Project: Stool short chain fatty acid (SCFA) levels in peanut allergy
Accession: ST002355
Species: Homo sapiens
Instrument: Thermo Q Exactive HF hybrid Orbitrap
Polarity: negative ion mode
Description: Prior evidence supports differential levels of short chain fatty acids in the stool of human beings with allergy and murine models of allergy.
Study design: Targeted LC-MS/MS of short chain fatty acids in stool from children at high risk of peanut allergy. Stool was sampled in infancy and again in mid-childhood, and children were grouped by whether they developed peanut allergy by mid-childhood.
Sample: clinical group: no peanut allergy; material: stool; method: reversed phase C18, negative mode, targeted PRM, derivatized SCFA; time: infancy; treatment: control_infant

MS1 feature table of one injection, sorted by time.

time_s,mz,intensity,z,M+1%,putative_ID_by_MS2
254,238.9314,7.7e4,-,-,
258,169.8328,4.7e4,-,-,
259,382.0894,3.0e4,-,-,
260,474.1367,4.3e4,1,22,
261,197.9626,6.6e4,-,-,
261,167.8358,5.8e4,-,-,
261,181.9464,4.1e4,-,-,
261,343.8671,3.0e4,-,-,
263,306.0844,3.4e4,-,-,
263,186.9288,5.4e4,-,-,
266,215.0094,1.5e5,1,13,
267,248.9186,6.0e4,-,-,
268,224.9989,3.1e4,-,-,
271,289.0238,4.1e4,-,-,
273,218.9819,3.4e4,-,-,
274,157.0109,1.3e5,-,-,
276,180.9228,3.0e4,-,-,
284,251.0784,4.6e4,-,-,
285,210.0515,1.6e5,1,10,
287,229.9875,3.4e4,-,-,
289,238.9314,9.6e4,-,-,
294,238.9314,9.3e4,-,-,
297,337.1155,4.4e4,1,20,
298,180.9228,3.1e4,-,-,
305,238.9314,9.4e4,-,-,
308,238.9314,9.1e4,-,-,
311,299.0553,4.3e4,-,-,
312,263.0786,1.4e6,1,12,
312,326.0743,7.0e4,1,12,
312,331.0661,1.5e5,-,-,
312,399.0536,3.5e4,1,15,
313,232.7637,2.9e4,-,-,
317,238.9314,9.1e4,-,-,
322,238.9314,9.8e4,-,-,
328,238.9314,9.5e4,-,-,
329,320.9583,7.1e4,1,9,
330,292.0552,1.6e5,1,10,
330,260.0443,1.2e5,1,11,
330,224.0673,2.9e6,1,10,
330,287.0634,1.8e5,1,10,
330,321.9662,3.1e4,-,-,
330,368.9901,3.0e4,-,-,
330,322.9560,4.7e4,-,-,
330,225.0644,3.2e4,-,-,
332,181.0440,7.3e4,-,-,
333,216.0177,3.6e4,-,-,
333,180.0407,9.4e5,-,-,
333,308.1252,7.3e4,1,17,
334,276.9320,3.9e4,-,-,
334,243.0369,5.5e4,-,-,
337,382.0894,7.1e4,1,18,
340,268.0940,1.7e5,-,-,
341,238.9314,1.0e5,-,-,
341,191.9456,8.5e4,-,-,
341,232.9145,8.5e4,-,-,
342,194.1048,9.4e4,-,-,
343,170.9434,1.0e5,-,-,
343,197.0242,1.3e5,-,-,
343,153.0517,4.8e4,-,-,
344,234.7612,3.0e4,-,-,
344,295.9642,8.5e4,-,-,
344,300.9319,3.5e4,-,-,
344,243.0812,2.9e5,-,-,
344,158.9776,2.4e5,-,-,
344,226.9656,9.1e4,-,-,
344,331.9697,3.5e4,-,-,
345,235.0494,1.1e6,-,-,
345,260.0715,6.4e5,1,10,
345,199.0793,3.4e5,1,12,
345,234.0557,2.8e5,1,11,
345,311.0689,1.4e5,1,12,
345,395.1592,1.2e5,1,16,
345,293.9667,1.1e5,-,-,
345,157.0109,1.0e5,-,-,
345,334.9114,5.3e4,-,-,
345,164.9466,1.7e5,-,-,
345,295.0433,4.9e4,-,-,
345,254.9169,4.7e4,-,-,
345,172.9405,4.6e4,-,-,
345,181.9757,4.2e4,-,-,
345,234.0493,3.8e4,-,-,
345,294.9149,3.7e4,-,-,
345,313.1234,2.9e4,-,-,
345,198.0724,4.6e5,-,-,
345,265.0634,1.6e5,-,-,
345,295.0527,1.2e5,-,-,
345,327.1390,8.7e4,-,-,
346,409.9859,1.4e5,1,19,
346,153.0518,8.4e4,-,-,
346,154.0691,6.1e4,-,-,
346,287.1077,5.9e4,-,-,
346,431.1360,5.2e4,-,-,
346,393.1441,4.6e4,-,-,
346,231.0305,4.5e4,-,-,
346,254.9263,3.9e4,-,-,
346,150.0187,3.1e4,-,-,
346,394.8911,2.9e4,-,-,
346,197.0751,4.1e7,1,9,
346,233.0523,3.2e6,-,-,
346,243.0812,2.9e5,-,-,
346,152.0455,1.9e5,-,-,
346,299.0011,4.6e4,-,-,
346,176.0457,4.5e4,-,-,
346,296.9721,3.5e4,-,-,
346,390.1253,3.4e4,-,-,
346,194.0565,5.3e7,-,-,
346,196.0690,4.3e5,-,-,
346,262.0445,2.0e5,1,13,
346,151.0502,1.4e5,-,-,
346,341.9983,1.2e5,-,-,
346,178.0250,1.2e5,-,-,
346,428.1169,1.0e5,1,23,
346,236.0527,1.0e5,-,-,
346,304.9136,6.7e4,-,-,
346,291.9557,6.5e4,-,-,
346,292.0246,5.4e4,-,-,
346,294.9743,5.3e4,-,-,
346,277.0942,3.8e4,-,-,
346,285.0922,3.8e4,-,-,
346,270.0731,3.0e4,-,-,
346,230.0335,3.8e6,-,-,
346,257.0527,7.6e5,1,10,
346,392.1406,2.3e5,-,-,
346,290.9478,1.5e5,1,13,
346,324.1202,8.4e4,1,21,
346,159.0653,5.7e4,-,-,
346,328.9509,4.0e4,-,-,
347,232.0305,1.2e6,1,9,
347,240.0623,3.1e5,1,13,
347,389.1217,1.4e5,-,-,
347,292.0341,1.4e5,1,17,
347,338.9794,1.3e5,1,11,
347,227.0380,4.3e4,-,-,
347,244.0845,3.9e4,-,-,
347,474.9546,3.0e4,-,-,
347,282.0731,3.0e4,-,-,
347,195.0598,4.5e6,1,4,
347,196.0607,3.3e5,-,-,
347,406.9671,1.7e5,-,-,
347,284.0888,9.5e4,-,-,
347,293.9535,4.4e4,-,-,
347,173.0811,4.2e4,-,-,
347,176.9595,3.6e4,-,-,
347,225.0072,3.0e4,-,-,
347,231.0368,3.5e5,-,-,
347,425.0986,8.5e4,-,-,
347,295.9822,4.9e4,-,-,
347,226.9970,4.3e4,-,-,
347,289.0238,3.1e4,-,-,
348,164.9561,3.0e5,-,-,
348,372.9013,3.4e4,-,-,
348,194.0063,8.5e4,-,-,
349,275.8797,3.7e4,-,-,
350,308.0500,1.3e5,-,-,
350,232.9348,3.8e4,-,-,
350,481.0064,5.2e4,-,-,
350,428.0946,4.3e4,1,28,
350,248.0311,2.2e5,1,13,
350,445.0850,1.2e5,1,16,
350,480.0663,4.3e4,-,-,
350,382.0893,2.4e6,1,15,
350,418.0661,2.8e5,1,14,
350,450.0768,2.6e5,1,18,
350,364.0788,2.0e5,1,17,
350,240.9285,4.4e4,-,-,
350,486.0534,4.2e4,-,-,
350,246.0518,3.2e4,-,-,
350,383.0866,2.9e4,-,-,
351,496.0823,9.4e4,-,-,
352,305.0641,3.2e4,-,-,
353,226.9657,7.7e4,-,-,
353,241.8823,2.9e4,-,-,
354,154.9273,5.9e4,-,-,
354,215.0094,7.9e4,-,-,
356,179.9355,3.1e4,-,-,
356,238.9314,1.0e5,-,-,
356,205.8392,5.8e4,-,-,
359,341.0891,8.9e4,1,16,
359,207.8362,5.6e4,-,-,
360,217.8651,3.9e4,-,-,
360,322.0681,3.3e4,-,-,
367,233.9534,2.3e5,1,7,
367,266.0783,3.5e4,-,-,
369,353.1467,9.9e4,1,16,
370,154.0136,3.8e4,-,-,
372,171.0655,7.4e4,-,-,
372,344.1100,3.2e4,-,-,
373,321.1139,6.8e4,1,11,
373,419.0127,5.9e4,1,13,
373,205.9354,4.0e4,-,-,
374,215.0094,8.4e4,1,12,
374,215.8680,5.5e4,-,-,
376,257.0680,7.9e4,1,13,
379,314.0914,6.0e4,1,14,
379,278.1146,6.0e5,1,14,
379,341.1103,1.3e5,1,14,
382,238.9314,9.7e4,-,-,
386,173.0811,4.4e4,-,-,
388,292.0577,5.1e4,1,13,
395,215.0094,7.1e4,-,-,
395,194.9237,4.2e4,-,-,
398,238.0831,3.6e4,-,-,
400,309.9634,3.7e4,-,-,
400,211.0459,3.3e4,-,-,
404,432.2367,3.6e4,1,25,
407,187.0969,1.4e5,-,-,
411,252.0625,2.3e5,1,10,
412,206.0566,7.2e4,1,12,
412,233.0677,3.1e4,-,-,
413,325.1174,3.7e4,-,-,
414,213.1578,3.4e5,-,-,
414,157.0109,9.9e4,-,-,
414,238.9314,1.2e5,-,-,
415,463.1926,1.7e5,1,21,
415,206.9723,1.6e5,-,-,
415,303.1359,9.2e4,-,-,
415,320.0236,3.0e4,-,-,
415,276.0997,1.1e6,1,11,
415,259.1095,4.3e5,1,13,
415,427.2155,3.5e5,1,22,
415,281.0915,2.6e5,1,12,
415,358.0267,1.5e5,1,13,
415,311.0811,1.4e5,1,11,
415,311.0717,6.6e4,-,-,
415,250.0780,6.6e4,-,-,
415,313.0005,4.2e4,-,-,
415,313.9902,3.9e4,-,-,
415,153.0518,3.8e4,-,-,
415,329.1430,3.7e4,-,-,
415,313.0290,2.9e4,-,-,
416,213.1035,6.6e7,1,10,
416,249.0806,5.9e6,1,9,
416,214.1008,7.7e5,1,7,
416,309.9948,2.2e5,1,9,
416,327.0970,2.1e5,-,-,
416,426.0143,2.1e5,1,14,
416,343.1671,1.1e5,1,16,
416,170.0975,4.7e4,-,-,
416,275.0936,3.9e4,-,-,
416,197.1086,3.1e4,-,-,
416,250.0715,5.8e4,-,-,
416,256.9551,4.6e4,-,-,
416,347.9979,4.2e4,-,-,
416,345.1828,3.0e4,-,-,
416,297.0802,3.0e4,-,-,
416,212.0976,1.9e6,-,-,
416,259.9337,5.6e4,-,-,
417,248.0744,1.4e5,-,-,
417,311.0027,6.8e4,-,-,
417,315.0295,6.0e4,-,-,
417,216.1110,3.9e4,-,-,
417,178.8146,3.4e4,-,-,
417,337.9691,2.9e4,-,-,
417,241.0538,8.6e4,-,-,
417,458.1611,3.9e4,-,-,
417,422.1844,6.4e4,-,-,
418,276.0600,5.4e4,-,-,
418,254.0780,4.8e4,-,-,
418,208.0723,1.1e7,1,10,
418,244.0492,8.8e5,1,11,
418,209.0697,1.1e5,-,-,
418,322.0656,4.0e4,-,-,
419,215.0092,5.4e4,-,-,
419,420.9829,3.2e4,-,-,
419,271.0685,2.5e5,1,12,
419,304.9634,9.0e4,1,9,
419,364.0788,6.0e4,1,13,
420,229.1078,4.2e4,-,-,
421,194.0565,1.0e5,-,-,
423,227.0922,1.7e5,-,-,
426,319.0797,3.2e4,-,-,
427,287.0445,3.4e4,-,-,
433,207.8363,4.8e4,-,-,
434,343.1221,2.9e4,-,-,
435,215.8681,4.9e4,-,-,
436,215.0094,4.0e4,-,-,
439,299.0959,2.9e4,1,19,
439,170.9435,9.2e4,-,-,
440,205.8392,4.9e4,-,-,
440,217.8651,3.5e4,-,-,
441,329.1429,6.3e4,1,18,
441,215.0094,5.2e4,-,-,
442,260.0441,7.2e4,1,7,
442,306.0497,4.2e4,-,-,
444,334.0682,3.3e4,1,17,
446,272.0348,2.2e5,1,10,
449,210.0516,3.5e4,-,-,
452,321.1919,3.6e4,-,-,
453,349.0791,1.1e5,1,18,
453,322.0601,8.3e4,1,18,
453,286.0834,1.1e6,1,16,
453,354.0710,8.4e4,1,18,
460,220.0724,4.3e4,1,12,
466,266.0783,3.0e4,1,14,
467,220.0724,9.9e4,1,12,
469,265.9258,1.2e5,1,8,
472,334.0683,3.0e4,1,14,
474,327.1273,3.9e4,-,-,
476,201.1127,1.2e5,1,11,
478,173.9956,3.1e4,-,-,
478,322.0681,7.7e4,1,14,
478,368.0737,5.1e4,1,18,
478,277.0466,3.5e4,1,15,
480,220.0724,6.3e4,1,12,
481,192.9282,1.1e5,-,-,
482,323.0788,3.0e4,-,-,
483,343.1586,7.2e4,-,-,
483,313.1117,5.7e4,-,-,
484,228.1252,6.7e4,1,18,
484,205.9355,4.0e4,-,-,
484,313.1234,3.4e4,-,-,
484,339.0876,3.0e4,-,-,
485,438.0172,2.3e5,1,14,
485,339.1000,1.9e5,-,-,
485,280.0398,4.7e4,-,-,
485,343.0431,4.0e4,-,-,
485,332.0268,3.9e4,-,-,
485,329.0279,3.8e4,-,-,
485,341.1546,3.8e4,-,-,
485,220.9657,3.5e4,-,-,
485,395.0199,2.9e4,-,-,
485,225.1068,1.1e8,1,11,
485,261.0839,9.3e6,1,10,
485,288.1029,1.6e6,1,11,
485,226.1043,1.0e6,1,12,
485,451.2220,8.0e5,1,21,
485,271.1128,5.4e5,1,14,
485,293.0947,3.9e5,1,13,
485,487.1987,3.6e5,1,22,
485,370.0297,2.0e5,1,18,
485,355.1703,1.3e5,1,17,
485,262.0813,1.1e5,-,-,
485,327.0325,1.0e5,-,-,
485,323.0748,8.0e4,-,-,
485,360.0011,7.4e4,-,-,
485,323.0057,6.6e4,-,-,
485,325.0036,4.8e4,-,-,
485,361.0822,3.2e4,-,-,
485,182.1006,3.0e4,-,-,
486,321.9978,2.5e5,1,13,
486,323.0841,1.6e5,-,-,
486,315.1391,1.0e5,1,17,
486,209.1118,4.0e4,-,-,
486,264.0780,3.5e4,-,-,
486,436.0219,3.1e4,-,-,
486,224.1009,3.8e5,-,-,
486,325.9932,5.1e4,-,-,
486,260.0775,4.1e4,-,-,
486,340.1034,3.0e4,-,-,
486,191.9456,9.0e4,-,-,
487,224.2131,5.0e4,-,-,
487,448.2032,3.3e4,-,-,
487,222.0883,2.6e6,1,10,C10H12N3O3-
487,258.0650,1.9e5,1,17,
488,311.0960,4.5e4,-,-,
488,285.0841,5.2e4,-,-,
489,170.9434,9.8e4,1,8,
489,225.0454,1.0e5,-,-,
489,215.8681,3.2e4,-,-,
490,225.1661,2.6e5,-,-,
490,317.0561,4.3e4,-,-,
490,229.1318,2.3e5,1,13,
490,157.0108,8.7e4,-,-,
490,290.0372,8.3e4,-,-,
490,292.0343,3.6e4,-,-,
490,275.8797,3.4e4,-,-,
491,254.0604,5.9e5,1,12,C10H12N3O3S-
491,360.0011,4.5e4,-,-,
491,198.9358,2.2e5,-,-,
491,313.1234,3.4e4,-,-,
492,315.1391,1.1e5,1,18,
492,355.1704,1.0e5,1,28,
492,262.0814,9.7e4,-,-,
492,349.9721,3.6e4,-,-,
492,341.1546,3.1e4,-,-,
492,451.2220,8.7e5,1,20,
492,226.1043,8.0e5,1,13,
492,271.1128,7.4e5,1,12,
492,224.1009,2.9e5,-,-,
492,323.0058,7.4e4,-,-,
492,343.0431,5.1e4,-,-,
492,209.1118,4.1e4,-,-,
492,329.0279,3.9e4,-,-,
492,225.1067,9.1e7,1,10,
492,261.0839,7.6e6,1,11,
492,288.1029,1.6e6,1,11,
492,487.1986,3.5e5,1,22,
492,438.0172,2.2e5,1,17,
492,339.1000,2.0e5,-,-,
492,370.0297,1.9e5,1,15,
492,323.0841,1.8e5,1,20,
492,327.0325,8.6e4,-,-,
492,323.0749,8.5e4,-,-,
492,325.0036,7.0e4,-,-,
492,264.0780,4.0e4,-,-,
493,293.0947,4.0e5,1,14,
493,490.1992,3.4e4,-,-,
493,332.0268,3.2e4,-,-,
493,484.1799,8.5e4,1,40,
493,152.0455,3.7e4,-,-,
